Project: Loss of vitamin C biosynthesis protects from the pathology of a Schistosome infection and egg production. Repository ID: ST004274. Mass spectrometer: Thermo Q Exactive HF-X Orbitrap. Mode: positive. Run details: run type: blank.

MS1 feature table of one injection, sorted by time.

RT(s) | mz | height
788 | 212.089 | 1.5e5
788 | 114.055 | 9.4e4
788 | 157.097 | 6.7e4
788 | 172.096 | 3.6e4
789 | 224.062 | 4.2e4
789 | 228.063 | 4.2e4
789 | 246.169 | 4.0e4
789 | 239.106 | 3.8e4
790 | 212.101 | 1.7e5
790 | 200.128 | 1.1e5
790 | 159.112 | 9.4e4
790 | 112.050 | 8.9e4
790 | 212.153 | 8.2e4
790 | 116.107 | 5.7e4
790 | 122.096 | 5.0e4
790 | 474.289 | 4.2e4
790 | 400.243 | 3.6e4
791 | 110.071 | 9.3e5
791 | 109.076 | 3.2e5
791 | 189.134 | 1.3e5
791 | 194.154 | 1.2e5
791 | 113.107 | 7.2e4
791 | 344.227 | 6.5e4
791 | 151.086 | 4.9e4
791 | 628.380 | 4.7e4
791 | 223.997 | 4.6e4
791 | 161.050 | 4.5e4
791 | 469.853 | 4.5e4
791 | 242.174 | 4.2e4
791 | 397.293 | 4.1e4
791 | 774.270 | 3.6e4
792 | 104.070 | 1.5e6
792 | 212.164 | 8.8e4
792 | 122.106 | 7.2e4
792 | 206.128 | 6.3e4
792 | 318.299 | 5.3e4
792 | 118.078 | 3.5e4
793 | 123.055 | 2.7e5
793 | 131.081 | 2.0e5
793 | 128.081 | 1.8e5
793 | 127.050 | 7.4e4
793 | 153.063 | 5.7e4
793 | 503.375 | 4.7e4
793 | 124.075 | 3.7e4
793 | 212.085 | 3.5e4
795 | 124.087 | 2.6e5
795 | 310.200 | 1.5e5
795 | 212.090 | 1.2e5
795 | 225.385 | 1.0e5
795 | 284.221 | 7.7e4
795 | 156.990 | 6.5e4
795 | 95.043 | 6.0e4
795 | 245.071 | 5.6e4
795 | 95.078 | 5.2e4
795 | 158.117 | 4.0e4
795 | 200.164 | 3.9e4
795 | 200.058 | 3.8e4
795 | 126.091 | 3.7e4
795 | 250.038 | 3.7e4
796 | 143.039 | 1.2e5
796 | 572.826 | 6.2e4
796 | 606.367 | 5.7e4
796 | 206.066 | 4.8e4
796 | 235.080 | 3.9e4
796 | 175.090 | 3.7e4
796 | 263.204 | 3.6e4
797 | 335.944 | 1.0e5
797 | 256.983 | 8.0e4
797 | 137.071 | 6.8e4
797 | 100.039 | 3.7e4
798 | 122.106 | 8.2e4
798 | 87.092 | 6.9e4
798 | 328.160 | 5.5e4
798 | 117.066 | 5.4e4
798 | 161.050 | 5.1e4
798 | 96.922 | 4.7e4
798 | 138.066 | 4.7e4
798 | 107.085 | 4.5e4
799 | 87.055 | 7.3e4
799 | 89.107 | 4.2e4
799 | 112.109 | 3.7e4
799 | 510.838 | 3.6e4
799 | 351.098 | 3.6e4
800 | 276.961 | 4.5e4
800 | 250.177 | 3.8e4
800 | 175.076 | 3.7e4
800 | 604.352 | 3.6e4
802 | 518.315 | 5.6e4
802 | 474.290 | 5.1e4
802 | 117.070 | 3.6e4
802 | 185.987 | 3.6e4
803 | 212.089 | 1.1e5
803 | 230.247 | 5.2e4
803 | 72.081 | 4.3e4
804 | 183.061 | 7.2e4
804 | 249.123 | 5.1e4
804 | 239.105 | 4.9e4
804 | 322.909 | 4.8e4
804 | 392.873 | 4.6e4
804 | 129.069 | 4.3e4
804 | 434.866 | 4.1e4
804 | 298.993 | 4.1e4
804 | 168.113 | 3.9e4
805 | 139.123 | 4.7e4
805 | 375.902 | 4.6e4
805 | 316.949 | 4.4e4
808 | 102.091 | 2.1e5
808 | 165.113 | 4.5e4
808 | 142.086 | 3.7e4
810 | 130.086 | 1.4e5
810 | 118.084 | 1.2e5
810 | 212.089 | 1.2e5
810 | 118.065 | 6.5e4
810 | 220.966 | 4.9e4
810 | 188.128 | 4.4e4
810 | 85.076 | 4.1e4
811 | 96.922 | 6.6e4
811 | 300.201 | 5.8e4
811 | 153.090 | 4.7e4
811 | 370.121 | 4.6e4
811 | 357.066 | 4.1e4
811 | 300.470 | 3.9e4
811 | 313.113 | 3.9e4
811 | 315.970 | 3.9e4
811 | 77.071 | 3.6e4
812 | 270.148 | 5.4e4
812 | 136.112 | 4.4e4
812 | 172.133 | 4.3e4
812 | 358.960 | 4.0e4
812 | 178.035 | 3.9e4
812 | 156.102 | 3.5e4
813 | 194.084 | 1.1e5
813 | 129.065 | 1.0e5
813 | 158.081 | 7.1e4
813 | 209.012 | 5.6e4
813 | 188.092 | 5.1e4
813 | 118.066 | 4.4e4
813 | 206.991 | 3.5e4
815 | 212.099 | 1.8e5
815 | 584.354 | 5.8e4
815 | 235.080 | 5.7e4
815 | 179.063 | 5.3e4
817 | 104.070 | 1.3e6
817 | 228.063 | 5.3e4
817 | 95.062 | 5.2e4
817 | 115.094 | 4.6e4
817 | 225.060 | 3.6e4
818 | 165.050 | 3.9e5
818 | 139.111 | 4.3e4
818 | 352.936 | 3.7e4
819 | 170.096 | 7.0e4
819 | 160.096 | 5.4e4
819 | 194.997 | 4.1e4
819 | 97.065 | 3.6e4
819 | 126.066 | 3.5e4
820 | 98.071 | 4.0e4
821 | 225.385 | 8.4e4
821 | 393.946 | 5.8e4
821 | 168.123 | 4.1e4
821 | 88.060 | 3.8e4
822 | 190.107 | 6.1e4
822 | 386.152 | 5.2e4
822 | 327.007 | 4.5e4
822 | 163.075 | 4.1e4
822 | 351.098 | 3.8e4
824 | 339.970 | 8.9e4
824 | 340.949 | 8.7e4
824 | 137.070 | 6.1e4
824 | 215.102 | 4.7e4
824 | 100.039 | 3.8e4
825 | 124.087 | 2.3e5
825 | 240.011 | 2.3e5
825 | 405.198 | 1.5e5
825 | 124.039 | 1.2e5
825 | 274.993 | 8.2e4
825 | 265.007 | 7.9e4
825 | 95.043 | 7.1e4
825 | 174.112 | 7.0e4
825 | 157.097 | 7.0e4
825 | 356.068 | 6.2e4
825 | 206.077 | 6.0e4
825 | 142.097 | 5.8e4
825 | 166.051 | 5.7e4
825 | 164.091 | 4.7e4
825 | 117.070 | 4.7e4
825 | 134.117 | 4.1e4
825 | 213.093 | 4.1e4
825 | 540.829 | 3.9e4
825 | 300.470 | 3.7e4
826 | 283.174 | 4.5e4
826 | 241.154 | 4.0e4
826 | 170.117 | 3.9e4
826 | 628.379 | 3.8e4
827 | 257.932 | 3.4e5
827 | 299.061 | 8.0e4
827 | 262.888 | 7.8e4
827 | 194.084 | 7.7e4
827 | 376.936 | 5.8e4
827 | 105.074 | 5.3e4
827 | 357.926 | 4.9e4
